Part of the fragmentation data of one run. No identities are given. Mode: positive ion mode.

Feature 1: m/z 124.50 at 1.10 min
118.0868(100)
59.0493(99)
58.0659(95)
91.0550(71)
65.0389(69)
73.0643(55)
120.0843(55)
72.0816(52)
77.0388(49)
121.0289(48)
79.0561(44)
55.0550(41)
109.0809(36)
51.0231(29)
81.0710(27)
119.0900(26)
67.0534(25)
78.0376(24)
83.0478(24)
57.0721(21)
59.0742(21)
69.0697(21)

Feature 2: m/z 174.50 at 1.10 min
149.0209(100)
163.0380(58)
69.0686(38)
91.0525(38)
159.1058(38)
170.0944(36)
135.0860(32)
115.0543(32)
77.0371(32)
128.0616(31)
93.0645(31)
105.0687(30)
84.9569(29)
81.0700(29)
161.0959(28)
153.1265(28)
55.0529(27)
147.0488(27)
141.9562(27)
117.0664(25)
105.0329(25)
141.0770(24)

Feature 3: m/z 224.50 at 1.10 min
205.1597(100)
149.0231(74)
220.1804(48)
219.1759(41)
111.1176(29)
129.0695(27)
217.1638(24)
69.0698(22)
159.0646(22)
91.0535(21)
145.1012(19)
133.1041(18)
203.1477(18)
57.0694(16)
141.9634(16)
214.0905(16)
165.0560(15)
141.0012(14)
199.1715(14)
93.0687(13)
177.1280(13)
217.1113(13)

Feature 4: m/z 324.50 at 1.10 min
197.9262(100)
112.8969(75)
133.0857(63)
317.1190(63)
309.2255(62)
153.0605(61)
257.2545(48)
287.2320(40)
321.9052(35)
307.2477(34)
198.0928(33)
272.8736(32)
171.0806(31)
151.0980(29)
311.1265(28)
301.1148(27)
223.0623(27)
282.0712(26)
123.1188(26)
213.0791(26)
272.1323(26)
207.0287(25)

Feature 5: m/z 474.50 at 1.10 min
445.1188(100)
341.0168(95)
429.0864(54)
221.0839(50)
447.1205(44)
446.1187(35)
342.0191(31)
369.1198(30)
147.0645(28)
343.0151(27)
207.0318(26)
430.0892(23)
295.1035(22)
462.1440(21)
431.0875(18)
371.1210(17)
459.1714(17)
281.0507(16)
73.0460(15)
463.1493(14)
370.1108(13)
460.1882(13)

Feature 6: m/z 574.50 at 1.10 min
572.5378(100)
552.5135(85)
112.8948(72)
551.4962(67)
221.0861(53)
284.2903(51)
374.6624(47)
563.5834(41)
222.0872(41)
334.6959(39)
114.8912(39)
355.0738(32)
336.6955(32)
340.6941(32)
338.6856(31)
560.5026(31)
371.1130(30)
262.7623(28)
567.5656(27)
550.2186(27)
488.5527(25)
356.3007(24)

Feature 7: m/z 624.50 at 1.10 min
610.1867(100)
611.1898(60)
355.0690(54)
612.1832(44)
356.0688(19)
613.1938(15)
357.0713(15)
221.0845(14)
281.0525(10)
266.9966(10)
614.1859(9)
613.5701(8)
371.1026(6)
560.4890(6)
611.3892(5)
260.7585(4)
114.8946(4)
222.0917(4)
615.1774(4)
295.1118(4)
415.0466(4)

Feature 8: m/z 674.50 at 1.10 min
341.0097(100)
355.0693(100)
430.0885(98)
429.0863(92)
340.6885(55)
551.5079(54)
112.8944(52)
221.0837(45)
343.0114(40)
114.8916(38)
470.5634(37)
432.0892(35)
338.6918(34)
295.0919(32)
652.4867(29)
281.0479(29)
264.7518(28)
357.0697(27)
223.0838(26)
474.9825(25)
342.0198(24)
334.6869(23)

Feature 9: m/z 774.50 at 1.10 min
758.2266(100)
759.2328(63)
760.2283(40)
761.2205(33)
766.6645(30)
580.5497(30)
759.6729(27)
112.8961(26)
495.4023(23)
336.7079(23)
281.0561(21)
692.3769(20)
577.4948(19)
483.3688(19)
493.3792(18)
484.5576(17)
467.3734(15)
429.0912(14)
756.6554(14)
750.3161(12)
355.0689(12)
415.0443(12)

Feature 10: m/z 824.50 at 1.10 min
112.8971(100)
355.0737(77)
281.0515(63)
624.6139(47)
597.4703(46)
525.5005(43)
221.0854(42)
262.7652(40)
356.0617(35)
708.3576(33)
575.4976(30)
114.8973(27)
415.0466(25)
334.6928(23)
780.9358(17)
686.3664(16)
549.4915(15)
523.4759(14)
468.5747(13)
430.0924(13)
300.8233(11)

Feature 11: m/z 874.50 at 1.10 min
634.4323(100)
864.2537(98)
112.8946(85)
592.5477(81)
853.7997(78)
854.8510(77)
852.7981(65)
579.5211(65)
860.2589(59)
854.3872(58)
591.5580(54)
579.5396(53)
829.5118(51)
484.5716(49)
664.4817(45)
580.5293(43)
560.5137(42)
556.5154(42)
774.3434(37)
692.3954(35)
647.5504(34)
591.5098(32)

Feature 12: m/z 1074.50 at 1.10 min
1061.0643(100)
1070.2020(34)
112.8950(29)
1013.1016(28)
1071.6532(24)
1063.0991(24)
1015.2379(24)
1055.5703(19)
1031.6013(19)
1028.2476(19)
1012.1688(19)
114.8913(18)
932.1034(18)
890.2447(18)
1066.0527(15)
1056.2999(14)
1055.0334(14)
1033.6752(14)
992.1653(14)
1064.1216(10)
1044.1947(10)
961.2847(9)

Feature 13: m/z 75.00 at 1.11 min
59.0494(100)
69.0456(33)
53.0021(11)
70.0624(9)
55.0540(9)
60.0498(7)
61.0296(7)
53.0403(6)
68.0521(5)
51.0234(5)
65.0404(5)

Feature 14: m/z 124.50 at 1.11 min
118.0852(100)
59.0489(86)
91.0532(51)
58.0646(49)
65.0368(46)
77.0377(46)
73.0638(44)
79.0535(34)
55.0534(34)
59.0710(26)
81.0690(25)
121.0294(23)
67.0514(22)
68.9805(21)
72.0809(19)
93.0580(17)
109.0110(17)
61.0290(16)
109.0674(15)
119.0936(14)
55.0138(13)
57.0689(12)

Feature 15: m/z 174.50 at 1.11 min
149.0215(100)
163.0394(57)
170.0932(45)
135.1079(40)
141.9586(33)
110.0077(30)
161.0933(30)
153.1239(29)
69.0695(29)
84.9591(27)
149.0987(24)
129.0397(24)
107.0831(24)
93.0693(23)
163.1138(23)
145.0624(23)
129.0671(23)
97.9680(23)
132.0763(22)
158.0910(22)
171.1394(22)
159.0730(21)

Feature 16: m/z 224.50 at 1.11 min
205.1587(100)
149.0234(50)
220.1810(26)
219.1739(25)
211.1038(19)
93.0681(19)
69.0691(17)
177.1270(16)
207.1728(15)
217.1925(15)
159.0661(14)
91.0529(14)
129.0719(14)
206.1613(14)
217.1064(14)
165.0587(14)
214.0939(13)
203.1425(13)
77.0374(12)
111.1169(12)
145.1014(11)
177.0565(11)

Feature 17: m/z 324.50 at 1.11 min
309.2087(100)
112.8968(98)
197.9296(94)
293.8727(82)
307.2400(77)
308.2145(74)
114.8953(72)
111.1173(67)
199.1709(59)
301.1035(59)
174.9920(58)
285.2582(58)
229.1595(57)
282.0473(57)
165.0889(56)
313.2786(54)
307.1996(53)
295.1091(52)
223.0679(51)
279.0598(51)
243.2229(47)
317.1278(44)

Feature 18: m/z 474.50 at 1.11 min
445.1209(100)
429.0889(65)
446.1191(55)
341.0225(49)
369.1222(34)
447.1182(29)
430.0923(25)
431.0896(23)
221.0847(21)
342.0178(20)
281.0525(17)
462.1456(15)
370.1202(15)
147.0648(14)
448.1265(13)
459.1666(12)
371.1154(12)
207.0327(11)
295.1034(11)
432.0876(9)
461.1708(9)
223.0733(9)

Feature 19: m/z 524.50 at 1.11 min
281.0520(100)
282.0538(32)
503.1060(31)
147.0661(24)
221.0850(22)
519.1494(20)
326.9705(19)
283.0519(18)
415.0383(18)
341.0226(16)
520.1349(15)
505.1148(14)
504.1064(14)
521.1364(14)
299.0627(12)
149.0473(10)
417.0383(9)
112.8956(7)
507.5508(7)
327.9723(7)
207.0321(7)
284.0516(7)

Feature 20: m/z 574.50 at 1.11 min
112.8945(100)
551.5012(97)
221.0832(94)
552.5228(57)
566.4786(49)
114.8946(41)
262.7550(39)
284.7410(38)
281.0474(35)
572.4993(33)
571.6008(33)
563.5531(33)
555.4892(33)
223.0836(31)
222.0874(31)
313.2647(31)
451.4226(29)
284.2921(29)
390.7114(27)
334.6978(25)
212.8373(25)
562.5779(25)

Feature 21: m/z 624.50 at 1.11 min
610.1816(100)
611.1831(71)
355.0700(54)
612.1837(32)
356.0697(26)
357.0734(17)
266.9967(16)
221.0813(16)
613.1793(15)
415.0330(12)
281.0550(12)
112.8932(12)
295.0973(11)
614.1891(10)
359.0653(8)
577.1331(7)
607.5396(7)
338.6898(7)
614.5353(7)
222.0796(6)
400.9884(6)
336.7005(6)

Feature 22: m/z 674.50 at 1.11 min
429.0877(100)
355.0679(80)
341.0190(72)
342.0180(53)
430.0886(43)
431.0847(43)
658.4518(41)
112.8941(39)
221.0796(39)
336.6917(38)
666.4592(35)
671.5401(24)
638.4932(23)
577.5315(22)
343.0073(21)
537.5039(21)
338.6961(21)
383.3093(18)
281.0480(17)
295.0922(16)
284.7471(15)
114.8887(15)

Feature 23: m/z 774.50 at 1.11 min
759.2117(100)
758.2229(98)
112.8959(42)
760.2461(31)
750.6179(31)
493.3881(29)
618.5433(28)
758.6138(25)
768.6890(23)
766.6149(21)
766.6923(20)
483.3719(20)
752.6222(20)
415.0377(19)
281.0482(19)
262.7673(18)
550.5410(17)
536.4044(17)
336.7005(17)
503.1140(17)
481.3807(16)
453.3630(16)

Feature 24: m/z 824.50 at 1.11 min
112.8961(100)
816.5908(97)
355.0735(81)
804.3887(80)
262.7559(69)
551.4957(66)
728.5244(61)
660.4588(58)
509.3902(51)
334.7099(47)
429.2344(47)
732.3678(46)
568.6570(40)
564.4888(40)
552.5206(40)
523.4561(39)
507.4319(38)
488.5429(38)
264.7545(37)
260.7557(37)
820.6839(32)
338.6961(31)

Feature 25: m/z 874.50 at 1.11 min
551.5114(100)
577.5103(65)
575.4998(65)
852.7867(56)
603.5300(45)
732.3220(42)
580.5331(37)
601.5179(36)
112.8980(30)
866.8149(26)
578.5093(23)
856.3082(23)
114.8921(21)
710.4633(21)
606.5723(19)
581.5412(19)
523.6338(18)
872.2548(17)
862.8459(17)
794.3549(16)
685.4263(15)
613.5170(14)

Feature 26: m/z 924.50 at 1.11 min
921.9938(100)
708.3607(52)
112.8948(51)
912.3065(40)
903.9057(39)
900.7920(39)
608.4938(32)
522.5273(30)
905.4306(30)
692.3651(26)
609.5009(24)
562.4842(23)
510.5542(22)
486.5490(22)
908.2502(20)
312.7050(17)
658.4083(17)
116.8880(11)
900.2961(10)
608.5669(8)
372.6549(6)
342.0206(6)

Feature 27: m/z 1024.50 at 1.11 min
112.8960(100)
114.8919(31)
860.1640(26)
784.3050(25)
560.4931(11)
336.7005(8)
116.8969(7)
1014.2785(7)
862.2818(7)
738.4340(6)
704.4421(6)
634.3997(6)
484.5556(5)

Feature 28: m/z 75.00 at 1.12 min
59.0493(100)
69.0455(37)
53.0027(22)
61.0298(17)
60.0505(13)
73.0652(11)
55.0540(10)
53.0398(7)
65.0398(6)

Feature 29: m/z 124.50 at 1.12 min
118.0839(100)
59.0484(61)
58.0646(48)
73.0636(36)
77.0372(29)
65.0369(26)
68.9810(25)
91.0523(22)
59.0714(20)
110.0069(20)
122.0879(19)
105.0673(17)
121.0291(16)
119.0845(16)
93.0652(15)
117.0684(15)
55.0524(14)
116.0615(13)
79.0532(13)
84.9592(13)
115.0530(12)
69.0692(11)

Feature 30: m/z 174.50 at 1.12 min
149.0230(100)
163.0363(66)
127.0248(54)
129.0665(48)
68.9814(46)
77.0374(43)
91.0540(42)
152.0627(36)
67.0532(34)
161.0942(31)
128.0606(31)
81.0686(31)
131.0850(30)
83.0362(30)
121.1013(29)
165.0671(29)
55.0530(29)
135.1106(29)
170.0952(28)
155.0716(28)
153.1258(27)
129.0268(26)

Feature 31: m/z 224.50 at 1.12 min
205.1591(100)
149.0242(51)
220.1843(34)
219.1770(25)
159.0699(22)
91.0554(20)
111.1177(19)
145.1042(19)
119.0841(18)
129.0710(17)
206.1655(17)
105.0721(17)
77.0400(16)
141.0719(14)
209.1581(14)
69.0697(14)
165.0561(13)
214.0926(13)
127.0248(13)
217.1964(13)
141.0003(12)
207.0383(12)

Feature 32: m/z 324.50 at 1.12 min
197.9251(100)
317.1151(71)
112.8955(67)
199.1694(64)
114.8931(61)
167.0785(47)
223.0687(45)
279.1471(42)
321.9053(41)
111.1148(40)
318.1199(35)
155.0974(35)
149.0212(33)
165.0773(33)
141.0925(32)
151.0578(31)
315.1973(30)
131.0838(29)
159.0632(29)
153.0911(28)
313.2716(28)
167.1487(28)

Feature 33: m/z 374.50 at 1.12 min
355.0674(100)
266.9980(74)
371.0991(51)
356.0705(41)
149.0216(34)
372.1002(22)
357.0672(19)
281.0508(15)
73.0458(15)
268.9918(13)
199.9261(13)
267.9980(12)
250.9637(8)
270.9767(8)
147.0638(7)
337.2708(7)
129.0514(6)
341.0975(6)
352.2458(5)
112.8938(5)
358.0655(5)
353.9375(5)

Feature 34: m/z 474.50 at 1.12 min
341.0219(100)
445.1245(81)
429.0930(78)
342.0214(47)
221.0857(39)
446.1261(34)
369.1229(33)
295.1061(30)
147.0665(29)
343.0166(29)
430.0961(27)
431.0892(24)
207.0342(21)
447.1177(20)
281.0527(19)
451.4902(16)
459.1773(15)
112.8968(14)
462.1430(13)
359.0304(13)
355.0729(12)
222.0871(11)

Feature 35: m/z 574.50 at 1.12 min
112.8934(100)
221.0823(96)
295.0934(86)
552.4952(86)
551.5040(81)
262.7527(56)
336.6942(54)
114.8906(54)
564.0762(54)
551.2171(53)
282.7455(50)
313.2621(44)
562.4875(43)
558.4555(43)
552.2189(43)
551.3365(43)
510.5383(41)
479.3441(40)
371.1162(35)
370.1266(35)
222.0910(34)
338.6728(33)

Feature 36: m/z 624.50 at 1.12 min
610.1829(100)
611.1848(75)
355.0679(58)
612.1844(44)
356.0698(25)
613.1835(20)
357.0663(17)
221.0836(14)
281.0471(14)
112.8935(11)
614.1746(10)
267.0014(9)
615.1656(6)
147.0643(5)
415.0291(5)
222.0880(5)
114.8906(4)
401.9966(4)
341.2951(4)
597.4693(4)
371.1107(4)
580.5117(4)

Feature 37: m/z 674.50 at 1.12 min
429.0869(100)
341.0162(45)
355.0671(45)
295.1093(29)
610.5159(28)
554.5709(27)
221.0884(26)
112.8952(23)
580.5084(23)
343.0147(20)
430.0892(16)
431.0873(15)
114.8918(14)
663.5349(13)
638.4647(13)
356.0668(12)
522.5227(12)
479.3874(11)
207.0365(11)
358.7000(11)
281.0426(11)
290.7866(10)

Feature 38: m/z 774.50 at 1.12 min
760.2210(100)
768.6769(81)
766.6749(78)
769.6745(76)
759.2225(73)
764.6391(59)
761.2156(59)
467.3750(46)
758.2184(46)
495.4411(39)
754.6204(37)
112.8954(32)
453.3510(31)
503.1071(28)
114.8919(27)
281.0540(26)
768.4395(22)
752.6609(21)
731.5463(21)
678.4158(20)
579.5560(19)
334.6978(18)

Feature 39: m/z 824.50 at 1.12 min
112.8933(100)
577.5195(62)
355.0710(58)
114.8927(52)
822.7566(46)
551.4996(38)
684.3803(34)
677.6141(33)
579.5628(31)
565.4858(31)
564.5258(31)
504.0812(29)
800.4084(27)
284.7480(27)
714.3419(26)
336.6901(24)
568.6570(23)
312.8310(23)
537.5072(22)
815.7233(18)
354.6824(18)
794.4624(18)

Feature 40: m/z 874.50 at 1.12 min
577.5043(100)
854.7922(93)
580.5594(62)
871.3120(57)
864.8127(57)
867.7728(56)
861.8132(56)
112.8959(39)
848.3510(37)
579.5356(31)
550.4813(30)
864.6472(28)
852.7867(28)
551.5189(23)
869.7833(19)
857.7386(19)
853.8139(19)
850.8124(19)
114.8884(12)
605.5481(12)
852.8321(9)
850.7012(9)

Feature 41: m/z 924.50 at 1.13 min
112.8962(100)
922.0188(78)
908.2398(73)
907.2631(51)
114.8934(50)
605.5439(42)
429.0969(30)
603.5501(30)
896.9221(29)
588.4771(23)
579.5424(23)
512.5633(22)
905.8641(22)
842.2619(21)
706.3849(19)
355.0894(18)
607.5222(18)
846.3202(14)
338.6909(13)
744.4906(13)
690.4378(13)
169.1043(13)

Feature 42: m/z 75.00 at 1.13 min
59.0475(100)
69.0430(35)
61.0277(15)
60.0496(11)
53.0009(11)
55.0533(10)
53.0384(9)
51.0203(7)
72.0785(7)
56.0457(6)
73.0617(5)

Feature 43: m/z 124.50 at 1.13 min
118.0858(100)
58.0637(61)
59.0479(54)
73.0638(34)
68.9806(34)
77.0381(33)
91.0542(28)
65.0363(26)
110.0081(24)
55.0523(22)
79.0536(20)
119.0885(20)
59.0711(18)
121.0287(17)
69.0684(17)
93.0610(16)
67.0531(15)
66.0178(13)
107.0774(12)
94.0380(11)
108.0783(11)
51.0209(11)

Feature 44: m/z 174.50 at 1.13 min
127.0238(100)
110.0100(93)
149.0247(75)
68.9823(68)
83.0349(50)
86.9924(38)
84.9604(35)
129.0391(35)
97.9696(34)
91.0549(32)
65.0398(31)
66.0197(29)
163.1284(28)
163.0405(28)
69.0708(26)
81.0703(25)
55.0553(25)
93.0665(24)
73.0656(24)
95.0869(24)
141.0722(24)
56.9415(23)

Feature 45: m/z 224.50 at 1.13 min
205.1595(100)
220.1830(42)
219.1758(41)
149.0238(36)
111.1157(17)
129.0702(17)
91.0550(16)
206.1631(16)
69.0687(14)
207.1721(13)
93.0695(12)
77.0378(12)
57.0689(12)
217.1076(12)
217.1898(12)
165.0561(12)
221.1889(11)
159.0656(11)
127.0233(11)
158.0265(10)
128.0644(10)
119.0852(10)

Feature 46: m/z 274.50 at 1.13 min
149.0226(100)
205.0853(14)
150.0258(13)
259.2002(7)
229.2138(5)
161.0952(5)
57.0693(4)
270.2763(4)

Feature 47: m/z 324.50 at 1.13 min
112.8937(100)
114.8913(81)
197.9249(76)
199.1649(60)
317.1096(58)
149.0202(53)
315.1706(48)
307.2621(45)
313.2580(44)
250.9976(41)
111.1156(37)
319.1862(31)
251.1972(31)
271.1473(28)
265.2026(28)
174.9925(27)
243.1542(27)
318.1201(27)
311.2854(27)
122.9223(26)
285.1483(25)
321.9012(25)

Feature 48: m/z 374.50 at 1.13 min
266.9956(100)
355.0695(98)
371.0933(50)
149.0211(48)
267.9960(37)
73.0452(37)
356.0682(30)
268.9944(25)
281.0479(23)
357.0675(22)
372.0935(18)
199.9249(18)
147.0663(15)
250.9666(11)
112.8931(11)
355.3153(10)
207.0312(9)
299.0722(9)
342.0855(9)
351.9301(8)
353.9213(8)
283.0512(8)

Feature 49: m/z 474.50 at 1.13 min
341.0213(100)
445.1211(84)
429.0873(46)
446.1230(38)
342.0152(35)
221.0859(33)
147.0652(26)
343.0149(24)
447.1184(21)
369.1268(20)
207.0316(19)
281.0529(17)
459.1794(15)
462.1488(14)
431.0917(14)
295.1052(14)
371.1091(13)
430.0963(12)
359.0278(11)
73.0466(11)
465.3282(11)
324.9901(11)

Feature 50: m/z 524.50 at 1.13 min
281.0508(100)
282.0467(31)
415.0408(22)
283.0494(21)
503.1081(20)
147.0665(18)
112.8961(18)
326.9761(15)
221.0845(15)
341.0195(13)
342.0144(12)
519.1339(11)
299.0632(10)
505.0964(10)
207.0334(10)
223.0796(8)
504.1133(8)
284.0447(7)
114.8929(7)
73.0466(6)
327.9779(6)
506.1008(6)

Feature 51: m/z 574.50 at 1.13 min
551.5038(100)
112.8938(77)
313.2740(50)
114.8912(48)
370.1306(43)
563.0530(42)
547.4332(42)
566.5267(40)
221.0851(38)
523.4587(36)
371.1076(35)
553.4103(31)
552.5004(31)
355.0613(30)
425.3543(28)
559.0757(26)
282.0613(26)
147.0629(26)
262.7465(25)
302.7986(23)
415.0459(23)
315.2822(22)

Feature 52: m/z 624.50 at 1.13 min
610.1863(100)
611.1797(70)
355.0673(51)
612.1836(39)
613.1807(23)
357.0676(23)
356.0731(19)
281.0491(19)
221.0881(18)
607.5411(13)
266.9977(12)
400.9841(11)
112.8935(11)
295.1064(10)
592.6290(9)
222.0886(8)
114.8910(7)
326.9685(7)
223.0801(7)
147.0641(7)
358.0633(7)
614.1876(6)

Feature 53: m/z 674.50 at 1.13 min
429.0999(100)
430.0917(63)
112.8961(57)
341.0176(53)
431.0707(50)
355.0726(40)
114.8931(32)
383.3109(30)
659.5181(27)
658.5198(23)
652.4925(23)
667.5026(21)
498.3904(20)
343.0085(20)
262.7546(19)
660.3802(18)
652.5863(18)
583.5535(17)
358.6801(17)
546.6042(17)
542.6099(17)
508.5503(16)

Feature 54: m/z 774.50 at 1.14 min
759.2314(100)
758.2292(88)
761.2148(57)
760.2196(55)
495.4265(48)
467.3821(45)
112.8955(38)
607.5728(35)
762.2306(32)
281.0500(27)
497.4096(26)
755.6712(24)
415.0286(23)
114.8923(21)
754.7824(20)
504.1187(16)
503.0982(16)
769.5978(16)
759.7101(16)
758.5661(16)
756.6459(16)
717.6021(16)

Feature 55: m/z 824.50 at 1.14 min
112.8937(100)
355.0678(65)
768.3759(50)
514.5469(41)
510.4228(41)
817.6555(39)
802.2943(39)
788.4583(38)
702.4111(36)
114.8910(34)
624.4785(34)
334.6937(33)
551.4984(32)
300.8253(31)
818.7017(26)
779.5415(25)
562.4734(22)
116.8878(15)
262.7557(15)
800.5033(13)

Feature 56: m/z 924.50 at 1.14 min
908.2568(100)
922.0179(67)
922.3139(37)
112.8969(27)
918.1841(24)
914.3710(24)
910.2590(24)
909.3304(24)
906.2285(18)
355.0716(15)
114.8923(13)
903.4631(12)
901.7235(12)
845.4648(12)
358.6812(11)
917.3498(6)
906.3986(6)
429.0847(4)

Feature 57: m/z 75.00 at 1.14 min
59.0475(100)
69.0433(56)
53.0005(26)
61.0329(23)
70.0625(19)
73.0637(14)
65.0386(13)
60.0454(11)
72.0428(9)
55.0503(8)
53.0367(7)
58.0291(6)
62.0219(5)
56.0486(5)
72.9372(5)

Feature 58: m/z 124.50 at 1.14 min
59.0501(100)
118.0865(93)
68.9821(76)
73.0658(57)
77.0400(47)
58.0658(43)
110.0097(42)
65.0390(37)
91.0552(32)
55.0544(32)
79.0543(30)
121.0310(26)
103.0585(22)
122.0948(21)
83.0485(18)
81.0713(17)
61.0294(17)
121.0713(17)
119.0868(15)
108.0837(14)
67.0535(14)
117.0706(13)

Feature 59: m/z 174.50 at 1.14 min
110.0094(100)
68.9818(75)
149.0233(56)
127.0249(49)
129.0357(44)
84.9606(30)
86.9931(27)
111.0103(27)
77.0382(27)
93.0653(26)
66.0184(24)
163.0405(23)
128.0229(23)
83.0323(22)
81.0696(21)
112.0071(20)
115.0530(20)
69.0695(20)
91.0519(19)
109.1030(18)
151.0338(18)
135.1073(17)

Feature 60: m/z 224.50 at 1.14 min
205.1570(100)
149.0206(48)
220.1791(43)
219.1713(36)
127.0208(18)
206.1598(17)
159.0635(17)
165.0517(16)
69.0684(16)
158.0256(14)
91.0531(13)
93.0682(13)
207.0315(12)
129.0666(11)
140.9986(11)
177.0517(11)
145.0999(11)
170.0646(11)
111.1143(11)
177.1259(11)
182.9599(10)
209.1505(10)

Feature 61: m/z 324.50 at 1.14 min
199.1718(100)
112.8963(73)
197.9304(73)
111.1167(61)
223.0615(57)
174.9908(53)
289.2455(50)
183.1007(48)
313.2823(43)
275.1360(42)
299.2080(40)
315.1771(39)
267.1956(38)
281.0499(37)
309.1761(37)
287.2339(36)
159.1225(35)
321.9040(34)
313.2274(34)
98.9842(32)
215.0394(31)
251.0027(30)

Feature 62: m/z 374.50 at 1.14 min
355.0729(100)
267.0020(68)
356.0737(42)
371.1039(41)
268.0036(31)
149.0254(27)
73.0471(25)
357.0739(21)
268.9964(18)
372.1051(18)
281.0513(13)
341.1011(12)
351.9318(7)
129.0552(7)
199.9247(6)
285.0119(6)
147.0707(6)
353.2353(5)
167.0367(5)
355.3050(5)
112.8965(5)
358.0792(5)

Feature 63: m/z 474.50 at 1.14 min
445.1178(100)
341.0178(99)
429.0859(71)
446.1209(36)
221.0826(35)
447.1207(32)
147.0639(30)
207.0304(29)
369.1226(29)
342.0156(27)
343.0154(27)
281.0487(25)
430.0883(25)
459.1720(22)
295.0995(21)
431.0863(20)
370.1197(17)
73.0440(14)
282.0518(14)
463.1437(13)
223.0699(12)
462.1455(12)

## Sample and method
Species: Homo sapiens
Instrument: TripleTOF 5600+
Study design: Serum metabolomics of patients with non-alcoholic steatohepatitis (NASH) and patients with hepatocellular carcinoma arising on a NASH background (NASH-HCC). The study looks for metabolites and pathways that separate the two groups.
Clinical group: NASH with hepatocellular carcinoma
Material: serum
Method: SWATH positive mode
Project: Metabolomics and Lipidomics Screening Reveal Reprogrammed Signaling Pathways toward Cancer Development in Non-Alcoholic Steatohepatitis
